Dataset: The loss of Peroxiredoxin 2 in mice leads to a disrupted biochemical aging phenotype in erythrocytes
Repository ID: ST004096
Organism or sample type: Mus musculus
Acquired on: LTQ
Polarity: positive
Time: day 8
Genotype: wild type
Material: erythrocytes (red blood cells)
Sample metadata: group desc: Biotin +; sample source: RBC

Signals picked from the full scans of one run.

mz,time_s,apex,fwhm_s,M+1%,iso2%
523.1,260,1.6e4,3,32,-
393.3,260,8.3e3,5,-,-
133.1,261,2.0e4,77,-,-
362.0,261,1.6e4,3,-,-
117.2,261,1.5e4,15,-,-
542.2,261,8.0e3,3,-,-
191.1,261,2.3e4,35,-,-
317.1,262,1.1e4,12,-,-
310.1,262,8.5e3,4,-,-
385.3,262,1.4e4,14,-,-
810.2,262,1.0e4,9,-,-
546.8,262,8.4e3,3,-,-
552.3,263,2.0e4,2,-,-
412.7,263,1.7e4,6,-,-
248.1,263,1.5e4,27,-,-
557.1,263,7.1e3,2,44,-
813.2,263,7.0e3,9,-,-
810.7,263,1.8e4,3,-,-
664.2,263,1.3e4,2,30,-
441.2,263,9.4e3,5,-,-
604.1,264,7.1e3,3,-,-
571.8,264,1.1e4,3,41,-
416.3,264,8.8e3,6,-,-
583.8,264,7.2e3,3,-,-
411.5,264,4.7e4,12,-,-
618.2,264,2.1e4,2,34,-
584.2,264,8.1e3,2,-,-
370.3,264,7.0e3,5,-,-
364.5,264,6.8e3,3,-,-
382.1,265,4.3e4,6,-,-
581.7,265,1.6e4,2,-,-
156.2,265,1.1e4,35,-,-
281.1,265,2.7e4,2,-,-
387.2,265,2.6e4,2,-,-
303.1,265,1.5e4,6,-,-
321.1,265,1.3e4,3,-,-
347.2,265,1.0e4,11,-,-
390.3,265,7.8e3,6,-,-
348.2,265,7.2e3,9,-,-
149.0,266,6.8e4,71,-,-
338.1,266,3.5e4,3,30,-
343.2,266,1.7e4,3,-,-
344.2,266,9.3e3,14,-,-
484.3,266,9.2e3,3,-,-
231.0,266,4.2e4,3,-,-
596.4,266,1.3e4,2,-,-
483.1,266,7.2e3,2,-,-
349.1,266,7.1e3,6,-,-
611.1,267,1.5e4,3,-,-
465.1,267,1.2e4,2,-,-
360.3,267,7.4e3,5,-,-
466.0,267,7.4e3,3,-,-
167.0,267,5.3e4,96,-,-
431.3,267,2.3e4,3,-,-
425.5,267,1.8e4,10,-,-
464.1,267,7.4e3,2,-,-
350.1,267,6.8e3,2,-,-
426.1,267,6.5e4,3,27,-
504.0,268,1.8e4,3,-,-
620.2,268,1.6e4,3,-,-
408.5,268,1.5e4,21,-,-
320.1,268,1.3e4,9,-,-
122.2,268,1.1e4,9,-,-
640.4,268,1.1e4,3,-,-
361.6,268,8.3e3,2,-,-
534.2,268,7.3e3,3,-,-
264.1,269,1.4e4,6,-,-
220.1,269,3.2e4,6,-,-
192.1,269,2.2e4,11,-,-
456.2,269,1.3e4,6,-,-
644.9,269,9.5e3,2,-,-
470.2,270,3.3e4,2,18,16
452.8,270,8.1e3,5,-,-
641.1,270,7.6e3,2,-,-
523.1,270,7.5e3,3,-,-
409.2,270,2.2e4,6,-,-
404.1,270,1.7e4,2,-,-
413.2,270,1.6e4,6,-,-
319.1,270,1.4e4,2,-,-
475.3,270,1.3e4,2,48,29
403.4,270,1.3e4,4,-,-
432.3,270,8.9e3,7,-,-
537.8,270,8.2e3,3,-,-
414.2,270,7.2e3,10,-,-
115.2,270,1.6e4,33,-,-
405.1,270,1.5e4,2,-,-
336.2,270,1.2e4,7,-,-
670.1,270,9.1e3,2,-,-
504.0,271,2.1e4,2,37,25
376.1,271,8.8e3,6,-,-
128.3,272,1.1e4,34,-,-
332.8,272,9.3e3,3,-,-
416.4,272,9.1e3,3,-,-
519.3,272,8.6e3,3,-,-
425.1,272,6.9e3,5,-,-
529.2,272,9.7e3,3,-,-
468.0,272,7.3e3,2,42,-
214.1,273,3.3e4,3,-,-
236.0,273,3.0e4,3,-,-
384.3,273,1.8e4,5,-,-
699.1,273,1.2e4,3,-,-
379.2,273,7.8e3,14,-,-
342.3,273,1.2e4,4,-,-
539.9,273,9.2e3,3,-,-
341.3,273,8.1e3,6,-,-
412.1,273,2.6e4,5,-,-
540.2,273,1.1e4,3,-,-
365.2,273,9.7e3,8,-,-
711.0,273,6.7e3,4,-,-
369.3,274,1.1e4,4,-,-
550.9,274,1.1e4,2,-,-
333.2,274,1.0e4,3,-,-
551.9,274,7.2e3,2,-,-
558.1,274,6.8e3,5,-,-
349.2,274,6.8e3,4,-,-
210.1,274,6.5e4,3,-,-
232.1,274,4.9e4,3,-,-
309.2,274,1.3e4,17,-,-
208.2,275,4.3e4,4,-,-
433.3,275,1.2e4,2,-,-
563.2,275,1.2e4,1,34,-
359.3,275,1.2e4,14,-,-
336.8,275,1.0e4,3,-,-
743.2,275,1.0e4,2,-,-
435.4,275,8.0e3,9,-,-
233.1,275,4.0e4,3,-,-
267.2,275,3.0e4,3,-,-
574.3,275,1.4e4,3,60,-
414.4,275,7.8e3,4,-,-
578.4,275,7.4e3,5,-,-
372.2,276,3.3e4,2,-,-
374.1,276,2.4e4,3,-,-
573.1,276,2.0e4,2,-,-
465.1,276,1.9e4,2,-,-
470.3,276,1.4e4,3,-,-
375.2,276,1.2e4,3,-,-
456.2,276,9.8e3,3,-,-
466.8,276,8.3e3,3,-,-
556.0,276,7.1e3,5,-,-
760.7,276,7.0e3,3,-,-
514.2,276,6.9e4,2,31,14
373.2,276,4.0e4,2,-,-
285.2,276,2.9e4,4,-,-
286.1,276,1.7e4,9,-,-
371.1,276,1.6e4,3,-,-
457.1,276,1.3e4,2,-,-
467.5,276,8.8e3,2,-,-
536.1,276,8.7e3,3,-,-
580.4,276,8.5e3,3,-,-
369.0,276,8.2e3,5,-,-
567.0,276,7.6e3,3,-,-
284.2,276,2.9e4,3,-,-
584.0,276,2.2e4,2,-,-
306.2,276,1.5e4,7,-,-
386.4,276,1.1e4,4,-,-
579.6,276,8.4e3,2,-,-
595.1,277,2.5e4,2,30,-
312.2,277,2.3e4,3,-,-
598.2,277,1.0e4,2,36,-
586.5,277,1.0e4,2,-,-
458.1,277,6.8e3,8,-,-
337.2,277,6.0e4,2,-,-
338.2,277,4.0e4,3,28,-
313.1,277,3.7e4,4,-,-
399.2,277,2.4e4,2,40,-
648.8,277,1.1e4,3,-,-
358.3,277,1.1e4,3,-,-
643.4,277,1.0e4,3,-,-
428.1,277,9.6e3,4,-,-
424.3,277,9.3e3,3,-,-
416.1,277,8.9e3,4,-,-
729.6,277,8.4e3,3,-,-
601.8,277,7.5e3,5,-,-
435.1,277,7.1e3,9,-,-
269.2,278,7.0e4,3,-,-
411.2,278,5.0e4,16,-,-
606.0,278,3.8e4,2,33,20
270.2,278,3.3e4,3,-,-
410.1,278,2.2e4,5,-,-
398.1,278,1.6e4,2,-,-
420.1,278,1.0e4,14,-,-
602.5,278,1.0e4,3,-,-
422.2,278,8.8e3,2,-,-
644.1,278,8.1e3,5,-,-
437.2,278,7.2e3,3,-,-
592.4,278,7.1e3,4,-,-
418.4,278,4.2e4,14,-,-
283.1,278,2.2e4,9,-,-
345.1,278,1.8e4,4,-,-
408.5,278,1.6e4,4,-,-
303.1,278,1.4e4,5,-,-
613.2,278,1.3e4,4,-,-
809.9,278,1.3e4,5,-,-
368.2,278,1.2e4,4,-,-
606.7,278,9.7e3,4,-,-
414.2,278,8.8e3,3,-,-
835.4,278,7.4e3,4,-,-
628.0,278,4.1e4,2,-,-
440.2,278,4.0e4,2,-,-
261.1,278,2.3e4,4,-,-
